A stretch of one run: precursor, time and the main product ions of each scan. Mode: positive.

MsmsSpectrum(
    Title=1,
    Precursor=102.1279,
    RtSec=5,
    peakList=[(60.0453,100),(102.1250,60),(60.0820,14)]
)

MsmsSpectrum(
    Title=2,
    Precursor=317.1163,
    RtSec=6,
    peakList=[(317.1141,100),(256.9654,87),(300.1844,15),(98.9766,13),(299.2288,6),(197.0938,6),(59.0619,6),(214.9510,5),(190.9032,5),(282.2469,5)]
)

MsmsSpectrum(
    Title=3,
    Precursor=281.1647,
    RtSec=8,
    peakList=[(151.0287,100),(150.0264,81),(149.0236,69),(281.1659,43),(207.0907,28),(205.0819,11),(206.0935,10),(123.0334,5),(121.0268,4)]
)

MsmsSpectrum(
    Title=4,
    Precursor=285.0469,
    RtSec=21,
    peakList=[(267.1227,100),(179.0418,78),(177.0445,61),(207.0951,46),(71.0394,28),(88.0645,17),(225.0459,14),(205.1178,14),(130.0431,8),(268.1534,8)]
)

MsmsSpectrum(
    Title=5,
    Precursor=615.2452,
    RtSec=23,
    peakList=[(615.2476,100),(286.9698,26),(597.2333,23),(294.8736,21),(292.8762,20),(450.9702,16),(284.9739,15),(516.8364,15),(532.9811,14),(112.8950,13)]
)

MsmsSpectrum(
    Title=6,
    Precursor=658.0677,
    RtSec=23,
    peakList=[(292.8734,100),(112.8953,61),(294.8693,59),(136.9375,43),(270.8327,39),(300.9485,32),(316.9149,28),(308.8495,28),(332.8949,27),(622.2340,27)]
)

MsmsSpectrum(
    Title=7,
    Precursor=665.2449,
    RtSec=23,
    peakList=[(665.2394,100),(292.8722,92),(316.9211,89),(294.8731,86),(564.9329,80),(484.9285,80),(112.8960,65),(318.9178,64),(500.8981,58),(566.7466,57)]
)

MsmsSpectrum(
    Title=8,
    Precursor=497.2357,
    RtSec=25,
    peakList=[(497.2350,100),(316.9211,68),(136.9402,60),(218.9430,43),(234.9176,31),(398.9234,25),(300.9467,21),(332.8934,15),(414.8976,4)]
)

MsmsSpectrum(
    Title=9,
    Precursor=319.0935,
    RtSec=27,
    peakList=[(319.0952,100),(138.9376,26),(136.9399,14),(220.9422,13),(236.9142,8),(218.9418,6),(233.0343,1),(234.9253,1)]
)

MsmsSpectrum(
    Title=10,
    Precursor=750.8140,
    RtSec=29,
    peakList=[(690.8216,100),(690.9088,100),(425.1325,86),(472.8567,83),(570.8400,82),(652.8374,73),(426.1579,63),(653.0002,58),(292.8759,52),(652.8740,49)]
)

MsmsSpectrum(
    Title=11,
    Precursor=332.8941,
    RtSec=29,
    peakList=[(136.9398,100),(234.9176,91),(332.8950,41),(168.9525,7),(251.1003,6)]
)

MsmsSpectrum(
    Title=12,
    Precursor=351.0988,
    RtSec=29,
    peakList=[(351.1006,100),(269.0056,9),(186.9964,7),(268.8299,4),(269.0731,4),(136.9452,3),(112.8970,3),(269.0405,2),(104.9974,2),(252.9179,2)]
)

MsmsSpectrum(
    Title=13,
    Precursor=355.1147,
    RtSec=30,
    peakList=[(294.9301,100),(247.1041,41),(160.0608,38),(294.9965,38),(136.9413,35),(337.1989,28),(201.0931,27),(114.8928,21),(225.0617,15),(212.8377,14)]
)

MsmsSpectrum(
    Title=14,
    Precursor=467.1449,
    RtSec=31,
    peakList=[(467.1511,100),(414.3000,30),(406.9595,20),(432.3102,14),(339.2705,13),(450.3276,11),(407.1004,7),(450.3068,6),(394.0773,5),(430.9447,4)]
)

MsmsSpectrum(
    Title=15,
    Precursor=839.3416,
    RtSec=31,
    peakList=[(453.1682,100),(425.1371,54),(839.3414,18)]
)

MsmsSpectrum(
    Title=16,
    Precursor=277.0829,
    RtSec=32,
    peakList=[(277.0839,100),(157.0491,6),(112.8943,5),(259.1657,3),(157.0179,1),(203.0849,1),(93.0730,1),(117.0768,1),(149.0202,1),(221.1271,1)]
)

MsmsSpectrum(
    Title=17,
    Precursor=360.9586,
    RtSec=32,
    peakList=[(360.9600,100),(278.9554,42),(240.9838,10),(301.1394,10),(136.9748,7),(301.0466,7),(301.0657,7),(278.9033,7),(279.0767,7),(343.2341,6)]
)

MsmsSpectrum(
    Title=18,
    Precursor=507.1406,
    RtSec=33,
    peakList=[(425.1373,100),(507.1356,10)]
)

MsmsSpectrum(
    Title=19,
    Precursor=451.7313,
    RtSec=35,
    peakList=[(416.3080,100),(433.3441,20),(433.3765,20),(416.3318,19),(433.3045,13)]
)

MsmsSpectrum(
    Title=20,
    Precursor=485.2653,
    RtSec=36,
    peakList=[(485.2650,100),(71.0615,25),(468.3518,4),(467.3177,4),(425.1489,3),(425.1183,2),(283.1772,2),(468.1999,2),(404.3210,1)]
)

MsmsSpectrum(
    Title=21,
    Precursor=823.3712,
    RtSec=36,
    peakList=[(437.1909,100),(823.3630,33),(409.1599,26),(453.1691,5)]
)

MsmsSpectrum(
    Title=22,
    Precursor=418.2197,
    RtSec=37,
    peakList=[(418.2221,100),(119.0860,39),(120.0894,32),(121.0939,7),(135.0787,3),(136.0818,3),(267.1317,3),(401.2164,2),(400.2402,2),(122.0957,2)]
)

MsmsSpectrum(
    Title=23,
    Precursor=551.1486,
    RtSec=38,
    peakList=[(453.1676,100),(551.1415,15)]
)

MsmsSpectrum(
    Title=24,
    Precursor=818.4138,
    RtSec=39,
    peakList=[(415.2115,100),(432.2370,60),(818.4168,47),(387.1862,24),(404.2105,14),(119.0856,9),(281.1388,5)]
)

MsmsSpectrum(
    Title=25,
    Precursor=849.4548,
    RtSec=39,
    peakList=[(849.4475,100),(417.2177,87),(416.2158,85),(434.2427,54),(433.2411,53),(415.2124,46),(418.2206,41),(432.2376,25),(435.2473,24),(119.0854,14)]
)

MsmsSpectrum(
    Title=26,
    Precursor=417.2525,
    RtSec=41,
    peakList=[(119.0858,100),(120.0891,67),(121.0925,18),(135.0801,10),(136.0839,7),(283.1447,4)]
)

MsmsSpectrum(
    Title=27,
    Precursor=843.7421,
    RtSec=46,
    peakList=[(453.1662,100),(437.1930,35),(457.1823,29),(432.2343,25),(416.2325,25),(455.1668,16),(429.2303,13),(456.1854,10),(455.2001,10),(429.2756,7)]
)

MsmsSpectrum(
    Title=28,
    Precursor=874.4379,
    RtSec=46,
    peakList=[(460.2432,100),(443.2133,70),(415.2147,55),(460.1805,23),(432.2338,18),(443.2510,17),(459.1803,13),(437.2016,10),(119.0841,9),(740.2902,8)]
)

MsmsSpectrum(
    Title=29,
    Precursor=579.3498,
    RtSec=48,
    peakList=[(579.3524,100),(475.1503,28),(301.1373,11),(519.1910,10),(437.1920,5),(519.1713,5),(453.1594,3),(301.1548,3),(385.1125,2)]
)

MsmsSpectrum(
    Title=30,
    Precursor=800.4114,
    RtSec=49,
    peakList=[(415.2138,100),(800.4156,59),(369.1807,45),(432.2394,41),(386.2096,37),(313.1205,8),(119.0857,7),(281.1373,6)]
)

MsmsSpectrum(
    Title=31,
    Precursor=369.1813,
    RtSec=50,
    peakList=[(313.1209,100),(369.1848,79),(83.0523,10),(257.0594,10),(227.0395,6),(133.0634,4)]
)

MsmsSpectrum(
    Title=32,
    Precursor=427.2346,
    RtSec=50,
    peakList=[(427.2394,100),(59.0628,22),(374.2697,8),(410.3048,7),(177.1148,2),(224.1736,2),(153.0887,2)]
)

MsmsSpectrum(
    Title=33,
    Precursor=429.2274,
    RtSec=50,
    peakList=[(429.2224,100),(119.0847,31),(369.1829,29),(133.1023,26),(313.1182,23),(411.3052,6),(131.0925,3),(149.0965,3),(257.0519,3),(91.0575,2)]
)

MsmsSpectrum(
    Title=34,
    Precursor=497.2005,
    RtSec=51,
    peakList=[(497.2046,100),(437.1916,32),(229.0559,8),(363.1184,6),(363.1372,6),(119.0845,2),(101.1068,2),(143.0207,2),(480.3402,1),(438.1944,1)]
)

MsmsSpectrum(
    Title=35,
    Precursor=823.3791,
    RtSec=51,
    peakList=[(437.1914,100),(823.3793,68),(409.1769,23),(453.1673,13),(455.1744,8),(438.2003,7),(439.1982,7),(454.1651,5),(408.1886,5)]
)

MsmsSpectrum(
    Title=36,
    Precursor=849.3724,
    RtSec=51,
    peakList=[(435.1587,100),(849.3779,32),(437.1955,25),(416.2149,18),(417.2185,17),(453.1654,10),(418.2237,10),(415.2127,8),(434.2476,8),(433.2437,6)]
)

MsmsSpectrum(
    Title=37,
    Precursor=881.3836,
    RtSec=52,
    peakList=[(467.1843,100),(881.3940,33),(453.1694,18)]
)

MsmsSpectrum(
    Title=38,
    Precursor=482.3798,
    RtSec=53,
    peakList=[(465.3575,100),(447.3523,94),(429.3367,81),(411.3277,54),(482.3773,49),(401.3373,35),(387.3303,27),(422.2295,16),(419.3630,10),(403.3443,10)]
)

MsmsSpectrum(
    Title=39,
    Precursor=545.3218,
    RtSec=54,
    peakList=[(489.1223,100),(545.3216,90),(88.1117,13),(425.1654,5),(59.0581,5),(184.0732,4)]
)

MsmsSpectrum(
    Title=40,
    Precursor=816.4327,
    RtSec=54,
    peakList=[(415.2100,100),(385.2009,53),(432.2390,39),(251.1243,36),(402.2261,31),(133.0638,9),(402.2494,8),(119.0861,8),(616.1758,5)]
)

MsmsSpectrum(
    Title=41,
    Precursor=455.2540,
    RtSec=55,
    peakList=[(455.2516,100),(59.0630,16)]
)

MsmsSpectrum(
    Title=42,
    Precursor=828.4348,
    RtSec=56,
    peakList=[(414.2277,100),(397.1982,86),(828.4340,60),(415.2165,56),(432.2406,35),(263.1253,13),(119.0875,9),(263.1419,6),(437.2006,4)]
)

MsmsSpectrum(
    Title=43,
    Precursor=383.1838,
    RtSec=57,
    peakList=[(301.1401,100),(133.0618,18),(366.2940,18),(322.9945,10),(233.1225,8),(249.1078,8),(217.1599,4),(135.1128,4)]
)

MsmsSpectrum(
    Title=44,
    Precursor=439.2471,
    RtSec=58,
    peakList=[(119.0851,100),(439.2491,89),(261.1132,56),(133.0654,17),(305.1813,7),(111.0439,7),(421.3441,6),(305.1151,6),(357.1432,5),(375.3240,4)]
)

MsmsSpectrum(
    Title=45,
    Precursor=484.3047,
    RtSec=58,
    peakList=[(484.3047,100),(467.3761,33),(431.3527,33),(88.1126,31),(449.3623,23),(403.3546,22),(413.3422,20),(389.3427,7),(327.2067,4),(395.3347,3)]
)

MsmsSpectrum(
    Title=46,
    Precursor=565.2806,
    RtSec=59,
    peakList=[(565.2845,100),(506.2232,14),(509.2215,7),(505.3065,6),(59.0616,5),(506.2457,5),(505.1291,4),(505.2002,3),(505.2334,3),(505.3342,3)]
)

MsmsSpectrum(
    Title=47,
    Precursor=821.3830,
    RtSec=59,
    peakList=[(437.1928,100),(407.1838,85),(821.3926,72),(453.1708,25),(423.1580,6)]
)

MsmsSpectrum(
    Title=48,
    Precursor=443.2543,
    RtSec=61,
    peakList=[(443.2547,100),(59.0625,21),(389.3432,6),(263.1307,4),(407.3417,3),(264.1402,2),(338.9922,2),(120.0860,2),(149.0923,2),(133.0714,2)]
)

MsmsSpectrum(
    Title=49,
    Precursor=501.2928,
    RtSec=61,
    peakList=[(501.2963,100),(360.2595,18),(419.1840,13),(119.0860,12),(415.2133,11),(59.0646,10),(484.2475,5),(466.3469,4),(465.3781,4),(391.2989,4)]
)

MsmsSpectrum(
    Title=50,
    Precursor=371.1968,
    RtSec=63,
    peakList=[(371.2003,100),(59.0625,45),(268.2654,14),(315.1307,11),(203.1376,9),(175.0185,8),(221.1513,7),(159.1128,6),(185.1373,6),(275.2831,5)]
)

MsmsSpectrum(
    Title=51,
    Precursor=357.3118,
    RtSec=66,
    peakList=[(357.3118,100),(59.0638,68),(340.1708,40),(256.9672,21),(284.1064,20),(284.1212,15),(228.0509,15),(283.1028,14),(228.0679,13),(88.1092,11)]
)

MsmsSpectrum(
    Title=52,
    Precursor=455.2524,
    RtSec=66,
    peakList=[(455.2537,100),(59.0625,26),(119.0881,2)]
)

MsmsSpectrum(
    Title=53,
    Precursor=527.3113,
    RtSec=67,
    peakList=[(527.3052,100),(469.3243,45),(510.3994,26),(510.3532,11),(492.3649,11),(125.0660,7),(483.0155,7),(468.2985,7)]
)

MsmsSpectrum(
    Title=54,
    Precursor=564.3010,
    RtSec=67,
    peakList=[(564.2963,100),(505.2399,28),(547.2574,26),(119.0832,3),(104.1081,3),(505.2139,2)]
)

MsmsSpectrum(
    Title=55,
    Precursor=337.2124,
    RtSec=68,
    peakList=[(337.2129,100),(59.0624,36),(133.0663,16),(187.1061,7),(279.1024,5),(133.1008,4),(159.1117,2),(159.1222,2)]
)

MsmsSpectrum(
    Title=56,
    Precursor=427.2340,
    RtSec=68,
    peakList=[(427.2290,100),(59.0633,14),(119.0887,8),(166.0854,4),(279.1163,4),(395.1823,3),(133.0625,3),(409.3353,2)]
)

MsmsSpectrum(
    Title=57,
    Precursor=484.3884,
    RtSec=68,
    peakList=[(484.3900,100),(467.3686,94),(449.3626,51),(431.3508,40),(413.3445,24),(403.3517,21),(421.3711,14),(88.1134,11),(327.2044,10),(133.0839,7)]
)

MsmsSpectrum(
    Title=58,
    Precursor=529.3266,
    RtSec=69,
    peakList=[(529.3315,100),(512.3884,25),(470.2289,6),(59.0634,5),(476.3964,5),(457.2158,5),(476.3733,3),(88.1096,3),(59.0684,3),(350.3143,3)]
)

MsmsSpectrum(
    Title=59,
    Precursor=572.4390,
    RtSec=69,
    peakList=[(572.4419,100),(555.4077,22),(555.4351,12),(415.2446,10),(177.1087,5),(184.0769,4),(449.1437,4),(133.0878,3),(132.1434,3),(171.1041,2)]
)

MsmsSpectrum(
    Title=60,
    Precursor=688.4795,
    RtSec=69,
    peakList=[(274.2744,100)]
)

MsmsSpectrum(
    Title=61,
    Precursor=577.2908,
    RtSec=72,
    peakList=[(577.2914,100),(517.3145,12),(59.0625,8),(517.3049,8),(560.3844,5),(299.2094,3),(184.0745,3),(163.1217,3)]
)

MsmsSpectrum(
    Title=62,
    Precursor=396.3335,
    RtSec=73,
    peakList=[(396.3285,100),(379.3095,99),(239.1541,49),(133.0828,22),(89.0626,12),(337.1932,8)]
)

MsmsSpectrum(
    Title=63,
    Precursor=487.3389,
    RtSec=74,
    peakList=[(487.3387,100),(434.3691,39),(281.2466,26),(470.4059,22),(416.3600,19),(406.3831,18),(469.3733,12),(469.3877,10),(263.2317,7),(451.3835,7)]
)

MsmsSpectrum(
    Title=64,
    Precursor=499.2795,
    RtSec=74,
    peakList=[(373.9906,100),(327.2141,62),(481.3858,57),(59.0636,40),(103.0878,17)]
)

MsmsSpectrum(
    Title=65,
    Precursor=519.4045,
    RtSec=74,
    peakList=[(519.4067,100),(416.2222,52),(502.3315,48),(184.0711,39),(501.4074,36),(501.2934,24),(501.3775,24),(465.3805,21),(460.2262,16),(282.1364,12)]
)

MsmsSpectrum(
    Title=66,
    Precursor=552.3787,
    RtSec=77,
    peakList=[(494.3277,100),(552.3746,17),(184.0727,13),(517.3949,11),(499.3763,5)]
)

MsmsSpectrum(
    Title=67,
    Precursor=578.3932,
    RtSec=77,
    peakList=[(520.3409,100),(578.3907,19),(184.0733,12),(502.3332,4)]
)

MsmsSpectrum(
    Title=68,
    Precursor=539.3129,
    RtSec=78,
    peakList=[(539.3131,100),(502.3360,10),(104.1092,6),(337.2659,5),(184.0692,5),(319.2028,4),(439.1847,3),(509.7805,3),(240.0946,3),(455.1668,2)]
)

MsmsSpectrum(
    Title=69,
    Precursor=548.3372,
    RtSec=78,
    peakList=[(548.3400,100),(184.0729,35),(505.2333,17),(531.1808,4),(531.3688,3),(530.3639,2),(475.1249,2),(487.2167,2),(487.2383,2)]
)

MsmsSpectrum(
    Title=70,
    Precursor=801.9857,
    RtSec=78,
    peakList=[(542.3305,100),(801.9759,62),(483.2484,42),(542.3610,9),(520.3528,7),(544.3444,5)]
)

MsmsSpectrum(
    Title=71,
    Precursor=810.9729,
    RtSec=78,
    peakList=[(810.9784,100),(502.3257,12),(551.3141,12),(104.1068,10),(543.3395,5),(551.3298,4),(526.3344,3),(793.5553,2),(86.1023,2),(559.2925,1)]
)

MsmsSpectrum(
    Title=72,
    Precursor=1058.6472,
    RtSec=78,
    peakList=[(1058.6560,100),(542.3241,45),(566.3388,14),(558.2999,11),(566.3091,11),(567.3139,9),(546.3418,6),(520.3142,3),(520.3367,3),(507.2390,3)]
)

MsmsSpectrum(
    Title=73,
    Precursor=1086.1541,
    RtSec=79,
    peakList=[(542.3279,100),(1086.1627,74),(566.3135,66),(483.2467,33),(507.2522,32),(543.3356,16),(1061.6366,14),(567.3327,10),(104.1048,10),(1061.6790,10)]
)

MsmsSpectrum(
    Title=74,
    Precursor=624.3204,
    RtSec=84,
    peakList=[(624.3290,100),(542.3230,79),(483.2469,22),(461.2119,22),(564.3068,13),(262.0850,5),(503.1820,4),(104.1068,4),(564.2839,4),(566.3199,4)]
)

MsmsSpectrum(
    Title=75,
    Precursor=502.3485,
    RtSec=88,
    peakList=[(502.3489,100),(361.2739,26),(443.2729,25),(484.2808,19),(485.3491,11),(485.2926,10),(313.2720,7),(359.2097,4),(330.2802,3),(319.2834,3)]
)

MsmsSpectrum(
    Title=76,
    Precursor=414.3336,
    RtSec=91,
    peakList=[(414.3351,100),(397.2933,35),(271.1654,20),(397.2029,19),(263.1282,11),(397.3130,10),(397.3354,10),(133.0668,10),(271.1488,10),(121.0632,4)]
)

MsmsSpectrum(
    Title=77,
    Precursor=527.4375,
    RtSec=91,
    peakList=[(527.4304,100),(510.3308,28),(510.3175,17),(492.3659,15),(475.2141,15),(337.2908,12),(59.0642,12),(502.3276,11),(387.2913,10),(184.0692,9)]
)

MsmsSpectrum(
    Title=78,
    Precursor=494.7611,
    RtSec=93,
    peakList=[(476.3853,100),(416.3656,93),(184.0736,78),(478.3266,75),(458.3954,74),(459.3403,49)]
)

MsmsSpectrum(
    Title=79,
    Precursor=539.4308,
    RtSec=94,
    peakList=[(521.4174,100),(539.4368,35),(503.4125,24),(504.4186,17),(391.3512,14),(485.3897,11),(522.4214,11),(467.3859,10),(486.3994,7),(379.2935,6)]
)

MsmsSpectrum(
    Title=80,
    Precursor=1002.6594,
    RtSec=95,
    peakList=[(1002.6581,100),(991.6786,21),(496.3438,6),(518.3171,5),(534.3000,2),(991.7385,2),(924.5750,1),(510.3621,1),(754.9854,1),(184.0726,1)]
)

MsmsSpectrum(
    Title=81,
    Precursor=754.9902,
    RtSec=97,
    peakList=[(518.3225,100),(496.3406,75),(754.9961,72),(459.2503,14),(478.3301,6),(184.0733,5)]
)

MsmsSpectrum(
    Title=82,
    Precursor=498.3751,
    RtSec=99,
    peakList=[(184.0736,100),(480.3377,80),(185.0761,50),(186.0782,37),(104.1079,27),(105.1110,10),(315.2805,7),(496.7614,6),(125.0002,6),(86.0982,5)]
)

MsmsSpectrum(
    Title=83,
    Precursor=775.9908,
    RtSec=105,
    peakList=[(775.9979,100),(528.3159,11),(104.1096,6),(478.3139,3),(522.3568,2),(510.3329,2),(496.3557,2)]
)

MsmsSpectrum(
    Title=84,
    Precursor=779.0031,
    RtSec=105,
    peakList=[(518.3242,100),(544.3490,69),(560.3204,8),(459.2531,7),(544.3108,5),(528.3790,5),(485.2722,5)]
)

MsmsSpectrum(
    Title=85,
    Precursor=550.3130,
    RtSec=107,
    peakList=[(533.2910,100),(550.3060,96),(184.0750,30),(237.1620,29),(119.0880,22),(309.1414,18),(279.1256,16),(413.2045,15),(413.2253,7),(399.2181,7)]
)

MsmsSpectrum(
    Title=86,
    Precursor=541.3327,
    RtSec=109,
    peakList=[(541.3316,100),(511.7953,10),(504.3474,10),(523.4294,6),(104.1067,5),(506.4307,4),(523.4584,3),(505.4195,2),(281.2580,2),(219.1681,2)]
)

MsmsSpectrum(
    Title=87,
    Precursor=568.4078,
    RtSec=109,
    peakList=[(510.3569,100),(568.4086,22),(184.0734,20),(492.3470,4),(509.2815,4)]
)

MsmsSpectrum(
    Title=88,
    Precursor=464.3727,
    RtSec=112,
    peakList=[(447.3427,100),(464.3784,100),(223.1674,75),(411.3256,58),(429.3332,41),(163.1466,13),(187.1517,12),(401.3418,10),(335.2176,9),(133.0993,8)]
)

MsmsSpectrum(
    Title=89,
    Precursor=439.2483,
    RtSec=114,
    peakList=[(319.1978,100),(439.2488,79),(379.2137,16),(320.1959,9),(305.1880,8),(159.1190,6),(207.1018,6),(135.0824,5),(107.0838,5),(119.0874,5)]
)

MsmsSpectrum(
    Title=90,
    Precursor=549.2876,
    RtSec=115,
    peakList=[(532.2725,100),(490.2402,68),(437.1932,43),(184.0733,37),(104.1057,24),(531.2895,18),(489.2357,15),(59.0641,14),(119.0909,13),(120.0929,10)]
)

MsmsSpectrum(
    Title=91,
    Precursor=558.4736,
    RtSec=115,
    peakList=[(281.2483,100),(317.2666,67),(558.4774,66),(541.4407,44),(299.2559,33),(523.4327,33),(263.2362,19),(417.2997,14),(505.4200,14),(523.4547,13)]
)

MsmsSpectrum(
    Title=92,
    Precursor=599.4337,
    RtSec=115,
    peakList=[(319.1936,100),(599.4337,78),(526.2881,15),(59.0622,12),(219.1720,7),(337.2105,5),(470.2338,5)]
)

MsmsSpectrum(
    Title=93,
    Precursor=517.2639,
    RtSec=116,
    peakList=[(517.2598,100),(458.3035,85),(119.0845,13),(457.2899,11),(161.0221,9),(502.3388,7),(457.3216,7),(104.1045,5),(104.1126,5)]
)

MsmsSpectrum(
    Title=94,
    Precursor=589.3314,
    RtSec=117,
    peakList=[(589.3308,100),(59.0647,8),(311.2477,2),(339.2568,1)]
)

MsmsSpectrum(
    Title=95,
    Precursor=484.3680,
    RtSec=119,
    peakList=[(484.3680,100),(285.1820,33),(284.1755,21),(467.3743,18),(283.1753,9),(104.1083,7),(134.0903,6),(133.0892,6),(177.1062,6),(449.3521,5)]
)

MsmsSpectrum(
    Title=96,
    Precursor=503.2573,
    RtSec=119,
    peakList=[(503.2583,100),(447.1968,52),(444.2588,30),(313.1132,21),(486.2752,7),(435.1760,6),(313.1303,5),(229.0066,5),(133.0990,4),(133.0623,3)]
)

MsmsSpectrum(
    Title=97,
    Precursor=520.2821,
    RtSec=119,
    peakList=[(503.2545,100),(447.1968,27),(313.1170,16),(520.2762,11),(461.2528,7),(502.3442,5),(184.0774,5)]
)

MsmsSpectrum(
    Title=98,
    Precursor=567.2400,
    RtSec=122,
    peakList=[(567.2390,100),(509.3943,15),(510.3584,9),(549.4577,8),(59.0619,7),(532.4418,4),(184.0668,2),(549.4767,2),(510.3474,2),(508.3750,2)]
)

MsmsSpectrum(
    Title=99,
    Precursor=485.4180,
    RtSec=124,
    peakList=[(485.4154,100),(285.1811,24),(468.3971,18),(286.1827,15),(467.3795,11),(450.3738,9),(284.1716,9),(468.3621,5),(467.4000,5),(89.0625,3)]
)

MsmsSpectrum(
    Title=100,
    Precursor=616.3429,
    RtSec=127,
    peakList=[(616.3409,100),(498.1361,21),(557.1732,15),(557.1556,14),(86.0707,14),(557.1342,11),(119.0873,8),(557.2010,4)]
)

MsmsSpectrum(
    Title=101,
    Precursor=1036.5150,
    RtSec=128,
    peakList=[(531.2767,100),(548.3014,57),(1036.5114,55),(397.1991,5)]
)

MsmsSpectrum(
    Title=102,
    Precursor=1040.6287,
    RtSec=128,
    peakList=[(510.3574,100),(1040.6168,25),(509.3778,7)]
)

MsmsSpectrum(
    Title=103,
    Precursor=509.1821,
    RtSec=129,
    peakList=[(509.1875,100),(492.2237,16),(453.1311,7),(397.0662,7),(435.1653,7),(322.0340,6),(321.0267,6),(380.1134,6),(436.1553,6),(379.0876,6)]
)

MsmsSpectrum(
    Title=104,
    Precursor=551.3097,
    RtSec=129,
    peakList=[(534.2876,100),(551.3154,24),(120.0905,12),(119.0861,9),(491.2117,6),(265.1336,6),(135.0717,5),(533.2757,5),(533.2943,5),(533.2658,4)]
)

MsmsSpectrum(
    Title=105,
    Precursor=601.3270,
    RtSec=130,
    peakList=[(601.3261,100),(71.0623,14),(119.0836,1)]
)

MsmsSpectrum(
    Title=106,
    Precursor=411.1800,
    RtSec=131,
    peakList=[(411.1828,100),(133.0661,36),(310.1648,27),(351.2308,12),(135.0765,8),(393.2753,6),(351.1967,5),(296.1894,4),(105.0731,3),(351.2168,3)]
)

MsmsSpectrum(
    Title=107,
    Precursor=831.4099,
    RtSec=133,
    peakList=[(553.2563,100)]
)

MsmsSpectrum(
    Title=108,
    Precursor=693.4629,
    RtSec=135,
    peakList=[(693.4534,100),(633.4421,14),(573.4127,12),(633.4026,2),(651.4297,2),(377.2109,1),(633.3606,1),(377.1890,1),(591.4347,1),(651.3918,1)]
)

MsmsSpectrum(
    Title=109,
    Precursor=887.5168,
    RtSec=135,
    peakList=[(846.6260,100),(827.5079,99),(399.3017,69),(399.3150,52),(827.5513,44),(887.5175,28),(562.3414,27),(531.3741,9),(356.2836,7)]
)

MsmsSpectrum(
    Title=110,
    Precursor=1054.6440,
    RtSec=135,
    peakList=[(524.3741,100),(1054.6509,41),(184.0737,9),(546.3609,5)]
)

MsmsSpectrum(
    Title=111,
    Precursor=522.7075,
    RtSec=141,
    peakList=[(184.0738,100),(504.3485,54),(104.1099,16),(166.0607,9),(60.0795,5)]
)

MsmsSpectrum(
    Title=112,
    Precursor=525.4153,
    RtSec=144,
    peakList=[(184.0734,100),(507.3659,71),(185.0761,30),(104.1075,22),(342.3092,7),(105.1105,6),(523.7044,6),(124.9999,6)]
)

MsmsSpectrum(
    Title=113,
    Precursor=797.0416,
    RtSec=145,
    peakList=[(546.3546,100),(524.3730,75),(797.0388,61),(487.2801,11),(627.4631,6),(184.0713,4)]
)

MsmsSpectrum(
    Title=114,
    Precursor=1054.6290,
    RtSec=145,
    peakList=[(524.3724,100)]
)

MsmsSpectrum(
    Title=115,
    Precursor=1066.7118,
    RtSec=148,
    peakList=[(1066.7130,100),(546.3463,19),(546.3806,4),(547.3658,3),(572.3633,2),(562.3290,2),(487.2689,2),(1043.6479,1),(104.1078,1),(548.3633,1)]
)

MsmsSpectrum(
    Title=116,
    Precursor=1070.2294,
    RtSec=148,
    peakList=[(546.3523,100),(1070.2255,45),(487.2821,34),(547.3589,17),(104.1056,4)]
)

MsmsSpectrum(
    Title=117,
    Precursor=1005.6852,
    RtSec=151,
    peakList=[(524.3691,100),(1005.6906,94),(945.5424,9),(506.3613,6),(945.5031,5),(945.6347,5),(369.3009,5),(695.3484,5)]
)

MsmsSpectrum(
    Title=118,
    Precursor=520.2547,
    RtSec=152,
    peakList=[(503.2380,100),(377.0910,67),(433.1575,32),(321.0266,24),(503.3966,13),(175.0132,8),(147.0205,8),(184.0767,7),(477.2254,5)]
)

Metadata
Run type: pooled QC
Data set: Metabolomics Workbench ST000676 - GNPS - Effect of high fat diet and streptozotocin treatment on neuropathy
